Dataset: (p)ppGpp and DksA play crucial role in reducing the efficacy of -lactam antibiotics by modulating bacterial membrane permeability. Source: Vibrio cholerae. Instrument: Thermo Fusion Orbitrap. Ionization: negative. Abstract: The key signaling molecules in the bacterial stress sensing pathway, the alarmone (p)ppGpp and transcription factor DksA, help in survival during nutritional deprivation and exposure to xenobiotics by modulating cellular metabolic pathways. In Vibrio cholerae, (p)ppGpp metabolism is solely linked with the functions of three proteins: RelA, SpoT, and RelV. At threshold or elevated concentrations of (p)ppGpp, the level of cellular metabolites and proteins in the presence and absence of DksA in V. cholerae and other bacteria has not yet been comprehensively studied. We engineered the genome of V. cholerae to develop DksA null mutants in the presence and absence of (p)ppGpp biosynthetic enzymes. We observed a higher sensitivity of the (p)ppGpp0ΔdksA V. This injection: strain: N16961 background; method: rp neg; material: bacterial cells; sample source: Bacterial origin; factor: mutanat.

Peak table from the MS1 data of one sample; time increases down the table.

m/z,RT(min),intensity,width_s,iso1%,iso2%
152.997,10.96,7.7e3,75,-,-
531.009,10.96,7.5e3,59,-,-
667.040,10.96,6.9e3,14,-,-
606.414,10.96,6.7e3,7,-,-
667.022,10.96,6.7e3,20,-,-
349.013,10.96,6.5e3,18,-,-
540.992,10.96,6.5e3,37,-,-
445.011,10.96,6.2e3,25,-,-
561.018,10.96,5.8e3,14,-,-
374.989,10.96,5.5e3,20,-,-
583.002,10.96,5.4e3,16,-,-
579.027,10.96,5.2e3,18,-,-
434.989,10.96,4.8e3,9,-,-
400.985,10.96,4.7e3,23,-,-
725.473,10.99,2.5e4,21,47,-
798.452,10.99,1.9e4,28,-,-
387.026,10.99,1.5e4,44,-,-
336.993,10.99,1.1e4,110,-,-
720.437,10.99,1.0e4,18,-,-
633.036,10.99,7.4e3,12,-,-
669.017,10.99,6.8e3,20,-,-
449.005,10.99,6.7e3,51,-,-
361.010,10.99,6.7e3,21,-,-
547.002,10.99,6.4e3,16,-,-
145.087,10.99,6.3e3,32,-,-
529.011,10.99,6.3e3,7,-,-
447.027,10.99,6.2e3,14,-,-
521.005,10.99,5.8e3,11,-,-
255.006,10.99,5.5e3,32,-,-
511.002,10.99,5.2e3,11,-,-
237.036,10.99,5.0e3,20,-,-
321.221,11.02,2.8e4,5,-,-
361.167,11.02,2.7e4,9,-,-
529.305,11.02,2.4e4,7,-,-
91.014,11.02,1.2e4,53,-,-
338.188,11.02,1.0e4,25,-,-
762.402,11.02,9.9e3,18,-,-
533.042,11.02,6.1e3,18,-,-
729.452,11.04,7.3e3,12,-,-
339.008,11.04,7.3e3,27,-,-
